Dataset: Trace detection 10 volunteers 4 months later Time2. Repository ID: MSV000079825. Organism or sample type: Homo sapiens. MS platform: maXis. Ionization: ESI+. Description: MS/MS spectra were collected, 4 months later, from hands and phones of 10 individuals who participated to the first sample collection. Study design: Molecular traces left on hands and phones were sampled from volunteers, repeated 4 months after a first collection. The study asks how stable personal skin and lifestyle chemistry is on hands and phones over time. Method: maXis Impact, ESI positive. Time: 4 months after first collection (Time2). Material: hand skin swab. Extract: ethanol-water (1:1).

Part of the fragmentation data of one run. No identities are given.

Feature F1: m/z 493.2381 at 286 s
```
(109.1027, 353)
(111.0908, 172)
(137.0711, 175)
(141.0846, 181)
(159.1154, 172)
(171.0982, 172)
(175.1243, 172)
(191.1458, 203)
(211.0252, 178)
(221.1235, 184)
(227.0731, 261)
(245.0749, 197)
(267.1226, 175)
(285.1479, 194)
(290.1774, 178)
(303.1895, 206)
(305.1357, 283)
(315.1854, 200)
(325.1564, 181)
(337.2132, 206)
(368.1608, 178)
(395.0613, 274)
(403.1398, 175)
(417.1781, 175)
(419.2823, 206)
(426.1145, 181)
(429.1819, 234)
(448.2059, 184)
(465.1624, 191)
(476.3071, 178)
(477.1675, 175)
(490.3071, 209)
(491.2639, 267)
(491.2994, 535)
(491.3705, 197)
(493.2421, 999)
```

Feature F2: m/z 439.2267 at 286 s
```
(99.0451, 141)
(100.0479, 127)
(127.0709, 120)
(129.0958, 134)
(149.1345, 145)
(163.0635, 125)
(167.1093, 141)
(209.1128, 138)
(211.1236, 127)
(219.1274, 125)
(221.1472, 161)
(237.1392, 138)
(255.1338, 152)
(269.1072, 131)
(272.1324, 143)
(282.1446, 125)
(307.1505, 122)
(308.1234, 122)
(309.0639, 148)
(319.1659, 131)
(337.1584, 127)
(346.1416, 155)
(361.1690, 127)
(369.1353, 166)
(388.7058, 178)
(393.2037, 125)
(397.1284, 187)
(397.1805, 152)
(406.2146, 138)
(412.2052, 150)
(418.2438, 131)
(437.2076, 215)
(437.2413, 438)
(437.2884, 277)
(437.7257, 129)
(439.2292, 999)
```

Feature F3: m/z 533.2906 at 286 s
```
(112.1126, 95)
(149.0956, 101)
(167.0677, 116)
(184.0686, 124)
(185.0806, 83)
(207.1030, 113)
(207.1259, 113)
(234.0782, 85)
(234.1226, 85)
(251.0935, 168)
(254.2476, 86)
(265.1680, 92)
(275.1448, 82)
(290.1774, 80)
(313.1923, 104)
(333.2159, 95)
(343.1755, 89)
(347.1049, 91)
(355.2278, 100)
(365.1920, 86)
(383.1344, 95)
(407.6720, 118)
(417.2269, 97)
(419.2444, 104)
(442.8330, 95)
(452.5351, 118)
(470.5305, 104)
(471.7444, 86)
(475.2839, 128)
(516.2916, 80)
(518.3070, 155)
(530.3477, 89)
(531.2603, 176)
(531.3080, 183)
(531.3414, 91)
(533.2943, 999)
```

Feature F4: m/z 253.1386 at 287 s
```
(99.9883, 149)
(109.1049, 190)
(121.1010, 166)
(125.0643, 264)
(127.0351, 139)
(143.1085, 210)
(149.1372, 135)
(164.0589, 129)
(169.1012, 166)
(172.9768, 163)
(175.1088, 200)
(201.1633, 122)
(202.1213, 180)
(207.0975, 166)
(211.9836, 163)
(212.0763, 146)
(213.1007, 240)
(222.1816, 81)
(234.1211, 217)
(234.9593, 119)
(235.2050, 227)
(237.1793, 166)
(253.1413, 999)
```

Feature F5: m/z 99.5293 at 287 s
```
(79.0169, 749)
(88.0170, 999)
(97.0332, 924)
(98.0002, 861)
```

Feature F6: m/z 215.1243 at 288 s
```
(93.0711, 109)
(95.0844, 104)
(105.0544, 999)
(105.1153, 57)
(106.0581, 126)
(135.1002, 37)
(146.9553, 69)
(150.0085, 94)
(154.0798, 139)
(159.9904, 102)
(176.0898, 159)
(180.9480, 102)
(182.0903, 164)
(184.0912, 156)
(185.0836, 196)
(186.0840, 126)
(187.1171, 109)
(191.0525, 99)
(193.0992, 141)
(194.0933, 171)
(196.1533, 47)
(196.9737, 42)
(197.0491, 124)
(198.7851, 69)
(199.0742, 119)
(204.0812, 119)
(205.1688, 131)
(211.1730, 117)
```

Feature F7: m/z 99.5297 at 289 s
```
(79.0177, 739)
(79.9965, 999)
(88.0263, 848)
(98.0061, 821)
```

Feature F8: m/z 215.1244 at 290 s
```
(105.0540, 999)
(106.0579, 237)
(113.1306, 196)
(115.1186, 229)
(119.0877, 270)
(129.9860, 175)
(132.0019, 270)
(157.0559, 246)
(163.0660, 275)
(173.1231, 196)
(193.0768, 262)
(193.1238, 158)
(195.9078, 187)
(196.0527, 291)
(196.2227, 54)
(197.1466, 233)
(203.1097, 58)
(205.0773, 279)
(207.1688, 37)
(207.1889, 75)
```

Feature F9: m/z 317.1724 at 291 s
```
(111.0487, 251)
(111.1180, 229)
(113.0967, 242)
(122.0334, 260)
(145.0432, 255)
(146.1070, 229)
(174.0933, 287)
(175.1058, 211)
(185.0345, 246)
(207.1029, 211)
(213.0915, 229)
(221.0819, 255)
(222.9442, 264)
(225.1188, 206)
(226.2161, 291)
(232.0636, 211)
(233.1452, 273)
(245.1542, 206)
(247.1292, 211)
(251.0492, 229)
(256.1646, 273)
(275.1512, 278)
(277.1886, 309)
(279.0439, 260)
(284.1345, 242)
(294.1437, 246)
(297.1293, 282)
(298.1956, 242)
(299.1647, 999)
(299.1974, 229)
(300.1547, 350)
(301.0515, 237)
(301.1827, 287)
(315.0934, 211)
(315.3654, 251)
(317.1692, 506)
```

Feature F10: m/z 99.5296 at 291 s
```
(79.0119, 776)
(88.0019, 762)
(97.0095, 999)
```

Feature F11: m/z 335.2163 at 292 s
```
(91.0354, 75)
(95.0805, 90)
(97.1019, 110)
(99.0807, 82)
(125.1307, 94)
(151.0901, 99)
(151.1145, 79)
(153.0904, 105)
(154.1684, 99)
(155.1064, 79)
(166.0966, 124)
(167.0701, 90)
(171.0969, 94)
(173.1073, 84)
(185.1103, 75)
(200.1198, 79)
(207.1172, 109)
(209.0551, 85)
(222.1189, 75)
(223.1017, 97)
(229.0446, 92)
(233.1138, 134)
(245.0903, 94)
(267.1159, 75)
(291.1306, 82)
(293.7172, 114)
(295.1789, 97)
(308.7139, 82)
(310.1458, 89)
(313.0970, 90)
(313.1287, 104)
(317.1670, 99)
(317.2025, 82)
(324.6970, 105)
(333.1638, 89)
(335.2192, 999)
```

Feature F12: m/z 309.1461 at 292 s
```
(93.0691, 94)
(101.0578, 85)
(103.0503, 101)
(105.0316, 89)
(107.0524, 86)
(125.1021, 98)
(131.0935, 86)
(136.0549, 95)
(137.0596, 141)
(141.0681, 91)
(143.0836, 91)
(145.1033, 100)
(147.0431, 134)
(162.0655, 135)
(176.0882, 109)
(187.0762, 103)
(188.0879, 86)
(193.0963, 92)
(206.0876, 131)
(210.1272, 121)
(215.0924, 88)
(222.0598, 98)
(235.0724, 178)
(235.1422, 140)
(249.0948, 117)
(249.1255, 152)
(252.0839, 134)
(255.1053, 111)
(267.0973, 137)
(271.1223, 98)
(281.1148, 98)
(289.1005, 92)
(290.1814, 89)
(291.1871, 125)
(291.2077, 154)
(309.1500, 999)
```

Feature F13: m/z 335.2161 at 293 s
```
(85.0988, 560)
(94.0722, 506)
(97.0292, 613)
(99.0788, 719)
(107.0441, 586)
(121.0988, 599)
(163.1449, 520)
(167.0704, 666)
(189.1113, 893)
(193.0714, 839)
(194.0987, 866)
(199.0685, 626)
(201.1095, 679)
(202.1014, 613)
(227.0703, 679)
(235.0751, 839)
(235.1270, 626)
(245.1530, 759)
(254.1843, 573)
(257.0992, 866)
(262.0983, 773)
(276.0800, 520)
(278.1740, 759)
(279.8495, 786)
(301.1209, 613)
(302.1371, 733)
(308.1725, 679)
(310.1567, 653)
(313.1220, 719)
(315.1821, 999)
(317.1497, 640)
(319.1926, 546)
(326.1802, 626)
(329.1379, 640)
(333.2030, 533)
(333.3615, 520)
```

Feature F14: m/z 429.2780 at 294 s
```
(105.0704, 34)
(111.0448, 34)
(123.0736, 34)
(125.0955, 41)
(137.0201, 30)
(145.0962, 34)
(157.1010, 29)
(167.0679, 31)
(171.1181, 31)
(187.1471, 29)
(191.0250, 33)
(194.1210, 32)
(200.1202, 36)
(209.1073, 29)
(218.8773, 29)
(231.1281, 41)
(233.0869, 37)
(240.1001, 31)
(274.0832, 28)
(283.0784, 28)
(287.1526, 30)
(294.2842, 34)
(297.1660, 30)
(312.6610, 38)
(315.1788, 36)
(337.1502, 34)
(350.9910, 30)
(355.2133, 36)
(364.2461, 31)
(369.2122, 34)
(387.2276, 120)
(407.1600, 34)
(408.1910, 32)
(413.2328, 29)
(427.2424, 67)
(429.2827, 999)
```

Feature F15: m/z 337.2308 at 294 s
```
(96.0847, 650)
(123.0405, 530)
(138.1008, 638)
(139.0779, 686)
(140.0324, 542)
(142.0154, 711)
(143.0990, 650)
(163.1120, 650)
(172.0853, 698)
(179.0575, 891)
(202.0959, 915)
(209.0440, 554)
(211.1325, 614)
(221.1119, 530)
(227.0554, 698)
(237.1027, 542)
(251.0939, 698)
(265.0873, 915)
(271.2143, 602)
(274.0963, 530)
(275.1305, 746)
(293.1450, 566)
(293.1995, 674)
(297.1969, 566)
(303.1830, 506)
(304.6819, 626)
(306.1392, 734)
(317.1641, 554)
(317.2952, 554)
(319.1717, 807)
(319.2196, 578)
(321.1926, 807)
(322.1778, 614)
(332.9730, 530)
(335.2140, 999)
(335.3050, 662)
```

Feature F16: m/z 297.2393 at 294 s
```
(83.0822, 398)
(85.1062, 391)
(93.0750, 492)
(99.0769, 644)
(109.1091, 485)
(119.0836, 420)
(121.1039, 427)
(125.0977, 521)
(135.1140, 463)
(137.0969, 427)
(149.1372, 507)
(155.1092, 420)
(165.0221, 413)
(170.9905, 413)
(185.0322, 463)
(191.0333, 405)
(191.0828, 463)
(194.1155, 514)
(196.0920, 463)
(219.0149, 413)
(239.1173, 398)
(239.2405, 463)
(240.2265, 478)
(250.7849, 413)
(257.1541, 514)
(261.2260, 398)
(263.0982, 500)
(265.1295, 521)
(267.0644, 557)
(268.0508, 405)
(275.1331, 405)
(279.2334, 999)
(280.2843, 449)
(282.1249, 420)
(284.1319, 420)
(285.1281, 492)
```

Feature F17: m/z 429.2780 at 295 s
```
(97.0625, 31)
(111.1160, 29)
(115.0482, 32)
(133.1019, 34)
(151.0707, 34)
(157.1109, 28)
(169.0959, 30)
(186.9836, 28)
(195.0815, 33)
(200.9938, 28)
(227.1340, 61)
(234.1362, 28)
(235.1788, 28)
(239.1172, 49)
(246.1231, 31)
(267.1032, 29)
(272.1917, 31)
(295.2271, 28)
(297.2481, 31)
(329.1560, 32)
(331.1667, 29)
(345.1538, 29)
(348.3187, 28)
(354.2946, 34)
(365.2037, 34)
(376.1122, 34)
(382.1575, 37)
(383.6802, 34)
(387.2334, 104)
(388.2392, 32)
(389.1810, 36)
(401.0767, 29)
(406.2750, 34)
(410.2440, 42)
(427.2339, 54)
(429.2831, 999)
```

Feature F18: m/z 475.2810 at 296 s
```
(89.0638, 68)
(99.0423, 75)
(117.0830, 75)
(146.0206, 79)
(165.1338, 69)
(166.1327, 69)
(179.1453, 70)
(199.1106, 70)
(233.1201, 80)
(237.1209, 92)
(244.0977, 90)
(246.1199, 77)
(248.9695, 71)
(258.0862, 79)
(287.1521, 87)
(289.1411, 82)
(329.1740, 73)
(334.2305, 87)
(347.1404, 82)
(361.2021, 74)
(361.7205, 69)
(384.1989, 88)
(416.1018, 74)
(419.2296, 71)
(430.1021, 73)
(431.1676, 69)
(433.0541, 77)
(441.3436, 74)
(455.2543, 97)
(458.2549, 96)
(458.2971, 76)
(460.3377, 104)
(465.2786, 73)
(473.2559, 236)
(473.2859, 269)
(475.2829, 999)
```

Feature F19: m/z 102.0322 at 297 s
```
(78.9797, 246)
(79.0159, 870)
(79.9146, 169)
(84.9556, 239)
(88.0222, 999)
(90.9501, 121)
(91.0260, 235)
(97.0271, 411)
(97.0821, 73)
(98.0060, 147)
(100.0599, 187)
```

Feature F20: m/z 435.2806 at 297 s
```
(90.9728, 89)
(95.0573, 81)
(105.0642, 84)
(121.0412, 173)
(133.1019, 92)
(137.1295, 90)
(139.0485, 328)
(140.0497, 104)
(144.0745, 104)
(147.0469, 84)
(157.1059, 95)
(181.1273, 103)
(182.0553, 92)
(203.0985, 84)
(209.1200, 100)
(221.0674, 107)
(227.0612, 81)
(240.0721, 97)
(251.2040, 84)
(262.1305, 89)
(287.0905, 90)
(297.1486, 103)
(312.1472, 87)
(365.0591, 87)
(366.1284, 95)
(378.0793, 92)
(396.1535, 98)
(398.3312, 107)
(403.0981, 135)
(405.0924, 100)
(410.9497, 90)
(415.2546, 92)
(418.8996, 110)
(433.1538, 253)
(433.2547, 330)
(435.2838, 999)
```

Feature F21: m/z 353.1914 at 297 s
```
(83.0512, 263)
(97.0998, 207)
(113.0799, 195)
(121.0681, 201)
(121.0966, 186)
(122.0995, 195)
(146.0927, 189)
(146.1096, 171)
(149.0982, 165)
(161.0999, 186)
(181.1032, 183)
(189.1124, 163)
(198.0280, 186)
(227.1452, 201)
(235.1697, 278)
(238.2101, 204)
(239.0833, 195)
(239.1233, 168)
(275.1614, 168)
(277.1227, 216)
(294.2772, 186)
(303.1308, 165)
(303.1585, 163)
(307.2283, 189)
(309.0920, 228)
(312.0558, 171)
(325.1638, 168)
(332.1343, 189)
(336.1904, 177)
(337.1935, 165)
(345.1760, 189)
(346.6788, 160)
(347.1756, 165)
(351.1687, 287)
(351.2117, 999)
(353.1945, 476)
```

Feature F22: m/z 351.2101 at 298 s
```
(85.0281, 133)
(99.0472, 126)
(121.1010, 105)
(127.0419, 157)
(129.0372, 103)
(139.0473, 140)
(159.0829, 136)
(163.0586, 138)
(181.0176, 136)
(183.1742, 199)
(184.1749, 110)
(189.1180, 124)
(197.9385, 112)
(208.1385, 143)
(212.0705, 124)
(223.1230, 166)
(225.0954, 126)
(231.1130, 147)
(241.0694, 112)
(247.0358, 105)
(249.1423, 133)
(259.0816, 105)
(269.2023, 124)
(271.1651, 110)
(272.9903, 108)
(291.1855, 147)
(293.1859, 105)
(309.1098, 143)
(317.2030, 152)
(318.2531, 115)
(333.2044, 225)
(338.1646, 175)
(342.1619, 129)
(349.1934, 433)
(349.2385, 115)
(351.2115, 999)
```

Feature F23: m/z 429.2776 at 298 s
```
(113.0969, 187)
(117.0535, 249)
(124.0448, 197)
(129.0496, 200)
(133.0643, 778)
(150.1231, 225)
(182.0661, 204)
(194.0933, 211)
(209.2426, 228)
(239.1332, 591)
(243.1691, 214)
(257.1371, 519)
(258.1494, 218)
(269.1859, 204)
(275.1536, 225)
(276.1519, 256)
(289.1209, 207)
(289.1616, 204)
(294.1374, 249)
(297.1540, 194)
(298.2729, 456)
(299.1558, 194)
(307.1394, 194)
(329.2067, 235)
(333.1718, 211)
(340.2722, 197)
(347.1205, 339)
(365.1281, 601)
(366.1298, 339)
(373.1847, 225)
(403.7879, 197)
(411.2542, 194)
(419.2340, 204)
(427.2096, 214)
(427.2589, 328)
(429.2784, 999)
```

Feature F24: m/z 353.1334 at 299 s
```
(81.0663, 42)
(93.0673, 36)
(109.1007, 40)
(111.0804, 37)
(123.0780, 48)
(124.9887, 33)
(141.0517, 42)
(151.1063, 30)
(165.1646, 33)
(168.1036, 45)
(184.1762, 49)
(193.1185, 37)
(197.0072, 34)
(203.0647, 40)
(207.0947, 40)
(233.0443, 33)
(235.1943, 29)
(253.1036, 41)
(261.1359, 56)
(265.0841, 35)
(267.0514, 62)
(291.1855, 38)
(294.2399, 36)
(295.2205, 33)
(303.2315, 41)
(304.2304, 32)
(307.1604, 29)
(311.1251, 45)
(317.2102, 33)
(320.2552, 33)
(332.1165, 47)
(333.2164, 36)
(350.9940, 50)
(351.2086, 216)
(353.1364, 999)
```

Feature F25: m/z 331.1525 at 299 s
```
(91.0356, 63)
(98.9838, 50)
(109.0654, 49)
(111.0427, 54)
(119.0858, 70)
(125.0621, 47)
(135.1580, 53)
(148.9884, 999)
(149.1858, 43)
(149.9915, 49)
(150.9826, 61)
(158.1004, 46)
(160.0836, 52)
(161.0975, 43)
(161.1328, 59)
(166.9977, 89)
(169.0028, 64)
(170.1172, 56)
(188.1313, 49)
(189.1618, 59)
(201.1492, 43)
(201.2000, 61)
(203.9221, 50)
(213.0484, 61)
(223.1735, 48)
(230.1035, 59)
(233.0626, 57)
(251.1916, 50)
(252.9991, 51)
(275.1815, 44)
(277.1579, 54)
(287.1986, 42)
(309.1658, 71)
(312.1580, 61)
(315.1576, 49)
(331.1541, 430)
```

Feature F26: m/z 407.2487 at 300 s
```
(111.0439, 108)
(121.0398, 389)
(121.0988, 101)
(123.0418, 103)
(139.0473, 112)
(163.1120, 114)
(175.1009, 108)
(177.1214, 99)
(181.0498, 105)
(191.1406, 123)
(195.0983, 125)
(217.1289, 95)
(219.1365, 128)
(239.1258, 233)
(247.1609, 97)
(257.1436, 337)
(284.0503, 97)
(295.1487, 103)
(296.1513, 114)
(309.2113, 103)
(311.1672, 97)
(325.2143, 132)
(347.1214, 136)
(350.1749, 108)
(355.8888, 115)
(363.2175, 97)
(365.1331, 121)
(366.1227, 97)
(369.1128, 99)
(371.2395, 128)
(389.2446, 504)
(395.9082, 105)
(398.1925, 106)
(405.2356, 180)
(405.2682, 99)
(407.2523, 999)
```

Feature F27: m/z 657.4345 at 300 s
```
(110.0696, 105)
(117.0537, 595)
(117.0988, 118)
(118.0547, 100)
(128.0646, 108)
(146.0928, 102)
(148.9834, 191)
(175.0961, 165)
(176.1321, 102)
(209.1217, 263)
(224.1260, 105)
(233.1398, 150)
(251.1506, 107)
(276.9738, 145)
(290.9496, 144)
(291.1777, 102)
(291.9434, 100)
(316.2802, 99)
(329.2035, 110)
(331.1481, 228)
(334.1434, 103)
(349.1727, 105)
(353.1348, 999)
(356.1573, 110)
(365.1307, 184)
(383.1471, 112)
(390.2263, 107)
(408.2353, 103)
(473.1179, 136)
(491.1253, 128)
(527.2026, 121)
(619.3791, 103)
(654.3146, 294)
(655.3008, 123)
(655.3356, 351)
(655.3923, 141)
```

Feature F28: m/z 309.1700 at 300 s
```
(81.0681, 68)
(83.0803, 69)
(85.1007, 82)
(94.0684, 63)
(95.0842, 216)
(105.0357, 77)
(109.1023, 239)
(118.0693, 82)
(123.1089, 78)
(123.1244, 75)
(131.0890, 92)
(139.1084, 76)
(142.9300, 64)
(149.1299, 67)
(151.1124, 173)
(155.1026, 99)
(159.8293, 86)
(165.1616, 82)
(173.0946, 72)
(175.1404, 65)
(177.0922, 82)
(177.1294, 85)
(183.1740, 999)
(184.1736, 116)
(191.1461, 102)
(227.0494, 69)
(230.2485, 77)
(237.1487, 76)
(246.0702, 72)
(249.1424, 63)
(273.1943, 84)
(275.1980, 94)
(291.1946, 133)
(293.2176, 84)
(296.1342, 93)
(307.1846, 167)
```

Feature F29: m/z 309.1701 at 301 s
```
(81.0681, 69)
(85.0997, 102)
(95.0515, 74)
(95.0843, 211)
(99.0814, 85)
(99.1150, 85)
(101.0958, 69)
(105.0662, 63)
(109.0674, 69)
(109.1004, 184)
(110.1052, 78)
(113.0566, 79)
(123.1139, 160)
(125.0954, 76)
(145.0625, 78)
(152.1072, 72)
(153.1325, 68)
(157.0859, 72)
(165.0877, 68)
(165.1692, 73)
(166.1635, 67)
(179.0734, 73)
(183.1736, 999)
(184.1756, 218)
(185.1782, 162)
(231.1068, 67)
(235.1330, 74)
(255.0672, 84)
(257.1877, 69)
(269.1563, 72)
(275.2044, 83)
(280.1824, 78)
(291.1973, 64)
(293.1720, 76)
(293.2307, 74)
(307.1620, 91)
```

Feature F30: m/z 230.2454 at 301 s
```
(85.0969, 43)
(107.0832, 53)
(129.0529, 68)
(131.1003, 17)
(137.0992, 52)
(146.1240, 44)
(146.8756, 55)
(151.1514, 51)
(155.0694, 46)
(156.0649, 72)
(157.1034, 63)
(171.1420, 91)
(171.1882, 44)
(175.1086, 57)
(183.1041, 67)
(186.9836, 51)
(188.9783, 64)
(201.0954, 61)
(211.0716, 47)
(211.1599, 116)
(212.2404, 59)
(213.1789, 63)
(230.2449, 999)
```
